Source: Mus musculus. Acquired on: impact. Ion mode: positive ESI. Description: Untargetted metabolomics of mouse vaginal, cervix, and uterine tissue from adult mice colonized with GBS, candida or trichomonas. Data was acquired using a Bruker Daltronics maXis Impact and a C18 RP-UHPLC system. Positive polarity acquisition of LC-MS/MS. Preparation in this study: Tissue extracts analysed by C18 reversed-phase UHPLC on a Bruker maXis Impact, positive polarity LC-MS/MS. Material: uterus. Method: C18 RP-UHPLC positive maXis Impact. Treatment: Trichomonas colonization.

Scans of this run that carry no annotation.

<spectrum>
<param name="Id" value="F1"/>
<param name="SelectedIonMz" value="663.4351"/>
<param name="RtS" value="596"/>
<mz_array>663.437 283.263 311.293 226.949 309.277 660.408 661.453</mz_array>
<intensity_array>100 29 23 11 10 6 5</intensity_array>
</spectrum>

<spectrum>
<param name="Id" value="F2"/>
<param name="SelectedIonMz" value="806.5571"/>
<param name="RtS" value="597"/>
<mz_array>146.981 184.072 806.556 747.485 623.494 601.513 748.490 624.496 804.539 86.096 749.497 625.503 621.476 751.514 627.526 745.464 602.519 603.521 164.992 185.074 605.548 746.473 599.496 750.508 622.477 752.519 626.517 604.528 467.245 265.254 804.864 780.540 465.235 628.520 803.537 749.428</mz_array>
<intensity_array>100 92 66 42 40 22 21 20 15 15 13 11 10 10 9 9 7 6 6 5 4 4 4 4 3 3 3 3 3 3 3 2 2 2 2 2</intensity_array>
</spectrum>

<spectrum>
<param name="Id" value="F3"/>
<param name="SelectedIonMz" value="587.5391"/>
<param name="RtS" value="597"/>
<mz_array>587.542 585.720 585.390 585.459</mz_array>
<intensity_array>100 30 28 4</intensity_array>
</spectrum>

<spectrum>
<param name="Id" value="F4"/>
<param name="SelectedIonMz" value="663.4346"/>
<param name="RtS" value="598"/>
<mz_array>663.437 283.263 311.290 309.278 661.464 226.947 284.265 281.248 660.424 310.277</mz_array>
<intensity_array>100 24 19 19 10 8 8 7 6 6</intensity_array>
</spectrum>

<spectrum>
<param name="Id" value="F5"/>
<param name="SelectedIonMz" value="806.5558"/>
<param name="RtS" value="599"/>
<mz_array>184.072 146.980 806.557 623.492 747.483 748.490 601.513 624.499 749.492 804.542 621.477 625.507 745.470 86.096 602.518 751.513 603.524 804.856 605.544 164.990 627.528 622.482 750.501 752.511 265.249 746.476 626.507 628.528 185.075 465.222 599.480 803.224 467.247 802.887 226.943 782.559</mz_array>
<intensity_array>100 90 79 47 46 21 20 20 14 14 14 12 12 11 10 8 8 7 7 7 6 6 6 4 3 3 3 3 3 3 2 2 2 2 2 2</intensity_array>
</spectrum>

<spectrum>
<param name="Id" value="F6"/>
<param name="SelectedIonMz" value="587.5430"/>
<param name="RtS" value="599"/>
<mz_array>587.542 585.390 585.720 585.651</mz_array>
<intensity_array>100 30 26 2</intensity_array>
</spectrum>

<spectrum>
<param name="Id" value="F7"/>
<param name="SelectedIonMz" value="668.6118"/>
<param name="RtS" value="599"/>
<mz_array>311.292 283.261 668.610 284.267 309.277 312.294 226.948 310.277 666.592 665.437 649.433 158.963 648.755 389.224 649.105 665.755 281.244 313.297</mz_array>
<intensity_array>100 92 38 17 15 15 13 7 7 7 6 6 5 5 4 4 4 3</intensity_array>
</spectrum>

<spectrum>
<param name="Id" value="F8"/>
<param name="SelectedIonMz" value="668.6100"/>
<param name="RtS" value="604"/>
<mz_array>283.260 311.292 668.609 312.297 284.264 226.951 309.275 158.960 666.595 297.281 665.757 648.766 622.034 665.423</mz_array>
<intensity_array>100 95 61 26 19 16 12 9 8 7 5 4 4 3</intensity_array>
</spectrum>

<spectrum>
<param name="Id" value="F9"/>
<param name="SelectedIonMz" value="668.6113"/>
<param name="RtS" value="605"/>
<mz_array>283.261 311.293 668.609 312.297 284.264 226.949 622.018 158.962 309.279 666.599 297.277 311.237 283.207 310.275 398.374</mz_array>
<intensity_array>100 96 39 29 22 15 9 7 7 6 6 3 3 3 3</intensity_array>
</spectrum>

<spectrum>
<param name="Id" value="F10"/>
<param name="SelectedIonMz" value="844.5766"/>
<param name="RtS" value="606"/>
<mz_array>844.574 184.073 780.537 146.982 226.954 721.468 665.503 781.544 737.484 842.563</mz_array>
<intensity_array>100 27 11 6 6 5 4 4 4 4</intensity_array>
</spectrum>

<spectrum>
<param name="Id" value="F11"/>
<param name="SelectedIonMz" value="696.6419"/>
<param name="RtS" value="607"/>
<mz_array>311.292 696.642 312.295</mz_array>
<intensity_array>100 26 21</intensity_array>
</spectrum>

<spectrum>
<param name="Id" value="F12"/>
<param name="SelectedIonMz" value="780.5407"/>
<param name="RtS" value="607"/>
<mz_array>184.072 146.981 780.541 721.469 597.479 575.498 598.486 723.482 599.496 722.472 86.095 576.502 577.514 164.990 724.490 600.491 185.074 578.516 389.306 441.235</mz_array>
<intensity_array>100 75 57 40 34 21 16 16 16 16 9 8 7 6 5 4 4 3 3 2</intensity_array>
</spectrum>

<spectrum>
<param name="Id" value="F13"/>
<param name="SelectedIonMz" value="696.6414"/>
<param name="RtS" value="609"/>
<mz_array>311.292 696.642 312.294 313.298</mz_array>
<intensity_array>100 32 22 2</intensity_array>
</spectrum>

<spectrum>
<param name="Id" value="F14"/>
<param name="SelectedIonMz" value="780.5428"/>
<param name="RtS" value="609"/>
<mz_array>184.072 146.981 780.544 597.476 721.469 723.485 599.490 598.478 722.470 575.493 577.517 724.491 576.496 164.991 389.301 185.074 600.502 86.096 578.518 637.546 441.240</mz_array>
<intensity_array>100 68 51 34 26 18 16 14 13 13 8 7 6 5 4 4 4 4 4 2 2</intensity_array>
</spectrum>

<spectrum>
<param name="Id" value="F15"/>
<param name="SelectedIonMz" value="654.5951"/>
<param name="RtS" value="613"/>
<mz_array>283.262 297.277 311.291 654.589 269.246 284.264 298.278 226.949 312.294 270.249 255.228 652.760 80.947 158.962</mz_array>
<intensity_array>100 77 42 40 34 22 14 12 11 9 8 4 4 3</intensity_array>
</spectrum>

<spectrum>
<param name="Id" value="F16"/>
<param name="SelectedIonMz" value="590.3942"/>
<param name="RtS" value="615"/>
<mz_array>590.394 587.542 588.544 252.874 216.923 158.963 80.947 447.284 90.975</mz_array>
<intensity_array>100 65 24 9 8 7 5 5 4</intensity_array>
</spectrum>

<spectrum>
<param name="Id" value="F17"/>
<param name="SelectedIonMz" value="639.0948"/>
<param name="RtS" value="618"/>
<mz_array>639.091 283.260 226.950 216.919 311.294 265.960 90.976 158.962 255.230 284.267 129.986</mz_array>
<intensity_array>100 23 12 8 7 7 5 5 5 4 4</intensity_array>
</spectrum>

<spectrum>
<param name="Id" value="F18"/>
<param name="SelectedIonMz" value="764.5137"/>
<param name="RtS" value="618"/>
<mz_array>184.072 623.497 624.502 226.950 625.510 164.008 627.534 216.921 185.077 120.966 626.507 762.493 313.272 603.526 761.490 385.269 723.486 761.571 218.922 117.070 341.295 186.077 420.877 628.539 762.586 125.001 239.224 762.426 623.426 159.115 105.069</mz_array>
<intensity_array>100 45 26 14 13 12 11 7 6 6 5 4 4 4 4 4 3 3 3 3 3 3 3 3 3 3 3 3 2 2 2</intensity_array>
</spectrum>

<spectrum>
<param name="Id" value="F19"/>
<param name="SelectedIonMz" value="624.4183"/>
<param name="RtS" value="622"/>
<mz_array>622.022 540.000 477.986 624.419 558.014</mz_array>
<intensity_array>100 11 4 4 3</intensity_array>
</spectrum>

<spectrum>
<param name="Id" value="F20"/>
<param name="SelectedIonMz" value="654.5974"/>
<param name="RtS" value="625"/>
<mz_array>283.261 654.597 297.276 311.292 269.247 226.948 284.262 158.966 298.279 312.295 255.231 216.923 90.976 374.239 129.987 317.206 270.246 299.281</mz_array>
<intensity_array>100 66 60 49 42 20 17 15 13 12 10 7 7 6 6 5 5 4</intensity_array>
</spectrum>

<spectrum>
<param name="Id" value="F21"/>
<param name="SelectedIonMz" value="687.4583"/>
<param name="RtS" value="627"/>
<mz_array>687.456 226.955 685.427 216.922 297.277 684.637 90.977 313.300 184.074</mz_array>
<intensity_array>100 18 16 10 9 8 6 6 6</intensity_array>
</spectrum>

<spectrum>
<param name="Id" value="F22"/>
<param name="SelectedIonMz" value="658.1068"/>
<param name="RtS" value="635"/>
<mz_array>658.104 283.261 297.278 284.265 269.243 655.599 654.602 226.950 298.282 158.962 255.231 270.248 218.917 216.921 311.289 656.491 655.483</mz_array>
<intensity_array>100 44 30 28 25 22 13 13 13 13 11 10 9 9 8 7 6</intensity_array>
</spectrum>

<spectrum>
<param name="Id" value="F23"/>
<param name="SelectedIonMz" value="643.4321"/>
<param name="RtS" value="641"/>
<mz_array>643.427 283.261 640.585 158.964 129.989 641.601 226.948 216.923 283.233 640.535</mz_array>
<intensity_array>100 23 16 11 9 9 8 8 6 5</intensity_array>
</spectrum>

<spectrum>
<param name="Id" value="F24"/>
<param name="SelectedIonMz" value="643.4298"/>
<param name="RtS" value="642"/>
<mz_array>643.430 283.260 640.584 641.926 284.265 311.293 90.976 255.230 216.919 641.591 226.950</mz_array>
<intensity_array>100 52 17 17 17 16 14 13 11 9 8</intensity_array>
</spectrum>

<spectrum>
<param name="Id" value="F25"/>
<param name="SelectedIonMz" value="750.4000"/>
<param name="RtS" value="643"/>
<mz_array>709.373 711.374 710.379 712.375 361.272 226.949 713.380 362.276 392.289 693.344 750.396</mz_array>
<intensity_array>100 49 47 18 11 5 4 3 3 2 2</intensity_array>
</spectrum>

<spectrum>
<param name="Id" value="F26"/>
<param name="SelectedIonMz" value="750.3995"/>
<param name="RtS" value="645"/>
<mz_array>709.375 711.373 710.378 712.376 361.271 713.386 226.950 392.287 216.921</mz_array>
<intensity_array>100 51 43 18 6 4 3 3 2</intensity_array>
</spectrum>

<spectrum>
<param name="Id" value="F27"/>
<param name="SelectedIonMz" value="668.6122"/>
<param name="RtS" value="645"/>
<mz_array>311.292 283.261 668.613 226.951 312.297 158.964 284.262 622.022 265.960 90.978 297.278 666.642 285.270 666.592 197.974 362.923</mz_array>
<intensity_array>100 83 42 30 22 17 15 4 3 3 3 3 3 3 2 2</intensity_array>
</spectrum>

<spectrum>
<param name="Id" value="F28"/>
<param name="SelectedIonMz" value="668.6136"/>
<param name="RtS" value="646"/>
<mz_array>283.261 311.293 668.614 226.951 312.295 284.264 158.962 90.976 129.987 265.961 283.205 666.623 643.768 216.924 297.280</mz_array>
<intensity_array>100 89 44 33 23 19 9 4 3 3 3 3 2 2 2</intensity_array>
</spectrum>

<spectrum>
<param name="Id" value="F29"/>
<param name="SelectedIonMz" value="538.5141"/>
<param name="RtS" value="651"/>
<mz_array>264.267 265.270 282.277 129.987 252.267 197.974 158.962 265.962 90.975 283.283 266.272 520.509 226.954 536.610 200.951</mz_array>
<intensity_array>100 25 19 11 9 5 4 3 3 3 3 3 2 2 2</intensity_array>
</spectrum>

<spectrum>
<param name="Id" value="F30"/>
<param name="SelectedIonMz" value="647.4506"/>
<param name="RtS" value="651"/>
<mz_array>647.454 226.950 347.171 441.288 216.923 147.118 158.961 107.967 243.942 291.114</mz_array>
<intensity_array>100 12 11 7 7 7 6 6 5 5</intensity_array>
</spectrum>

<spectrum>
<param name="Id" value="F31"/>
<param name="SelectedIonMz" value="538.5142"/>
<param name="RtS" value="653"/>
<mz_array>264.268 265.271 282.277 252.267 129.987 520.506 256.262 283.282 158.963 265.960 197.975 253.270</mz_array>
<intensity_array>100 24 21 10 6 4 4 3 3 3 2 2</intensity_array>
</spectrum>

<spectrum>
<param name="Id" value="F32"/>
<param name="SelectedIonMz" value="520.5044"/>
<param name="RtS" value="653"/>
<mz_array>264.266 282.275 265.272 158.964 252.269 90.975 129.987 216.924 80.949 218.919 502.505</mz_array>
<intensity_array>100 20 13 11 11 10 8 8 6 6 5</intensity_array>
</spectrum>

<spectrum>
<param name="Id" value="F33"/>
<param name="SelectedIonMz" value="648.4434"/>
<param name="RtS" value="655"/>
<mz_array>648.439 226.951 347.174 158.963 441.284 90.974</mz_array>
<intensity_array>100 11 9 6 5 4</intensity_array>
</spectrum>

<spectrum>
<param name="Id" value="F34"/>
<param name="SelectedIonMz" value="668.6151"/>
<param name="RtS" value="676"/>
<mz_array>283.263 311.294 668.614 226.950 312.297 284.266 158.964 265.960 90.977 313.299 129.986 283.207 666.440 297.278</mz_array>
<intensity_array>100 99 37 28 21 20 12 5 3 3 3 3 2 2</intensity_array>
</spectrum>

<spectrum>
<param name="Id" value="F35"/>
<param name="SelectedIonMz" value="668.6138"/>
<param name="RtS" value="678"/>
<mz_array>283.262 311.293 668.614 226.950 312.298 158.964 284.268 265.962 90.977 129.987 313.299 666.437 622.011</mz_array>
<intensity_array>100 94 53 44 29 22 21 7 6 6 4 3 3</intensity_array>
</spectrum>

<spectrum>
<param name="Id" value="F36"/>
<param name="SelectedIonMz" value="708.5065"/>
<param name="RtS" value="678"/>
<mz_array>551.327 607.389 663.449 495.265 608.390 664.455 552.328 496.263 665.458 439.201 609.400 226.950 265.960 705.490 553.332 497.270 158.965 129.989 608.328 663.323 664.330 440.197 708.516</mz_array>
<intensity_array>100 90 87 65 45 43 38 18 10 8 8 7 6 4 4 4 4 3 3 3 3 2 2</intensity_array>
</spectrum>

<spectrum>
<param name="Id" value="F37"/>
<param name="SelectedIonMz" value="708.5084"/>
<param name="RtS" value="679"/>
<mz_array>607.389 663.452 551.326 495.265 664.454 608.394 552.329 496.265 665.458 226.953 439.198 609.394 265.960 497.269 553.329 708.507 705.816 495.207 440.205 129.987 706.181 705.483 383.135 607.293 607.243</mz_array>
<intensity_array>100 94 93 73 45 42 40 27 11 9 8 7 7 5 5 4 3 3 3 3 3 3 3 2 2</intensity_array>
</spectrum>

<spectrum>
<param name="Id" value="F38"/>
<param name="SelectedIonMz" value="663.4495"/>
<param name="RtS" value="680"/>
<mz_array>495.263 551.326 607.388 496.266 552.329 439.200 663.449 608.394 226.950 440.203 311.291 158.962 553.330 383.139 497.267 609.396 129.984 265.960 216.921 607.325 660.191 283.268 117.090 90.976 495.186</mz_array>
<intensity_array>100 75 48 36 29 22 21 19 15 9 6 6 6 5 5 5 5 4 4 3 3 3 3 3 3</intensity_array>
</spectrum>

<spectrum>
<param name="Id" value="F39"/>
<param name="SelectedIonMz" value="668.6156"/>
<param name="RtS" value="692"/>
<mz_array>283.263 311.294 668.616 226.951 284.267 312.297 158.964 90.977 129.988 265.959 285.267 666.783</mz_array>
<intensity_array>100 99 46 28 23 21 12 4 4 3 3 2</intensity_array>
</spectrum>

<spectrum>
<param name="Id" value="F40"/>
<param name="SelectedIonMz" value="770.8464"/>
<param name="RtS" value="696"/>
<mz_array>226.951 362.925 158.965 430.912 265.965 294.940 90.976 164.010 727.467 629.491 227.956 750.514 498.901 184.075 750.839 750.170 731.501</mz_array>
<intensity_array>100 25 20 13 10 8 6 5 4 4 4 3 2 2 2 2 2</intensity_array>
</spectrum>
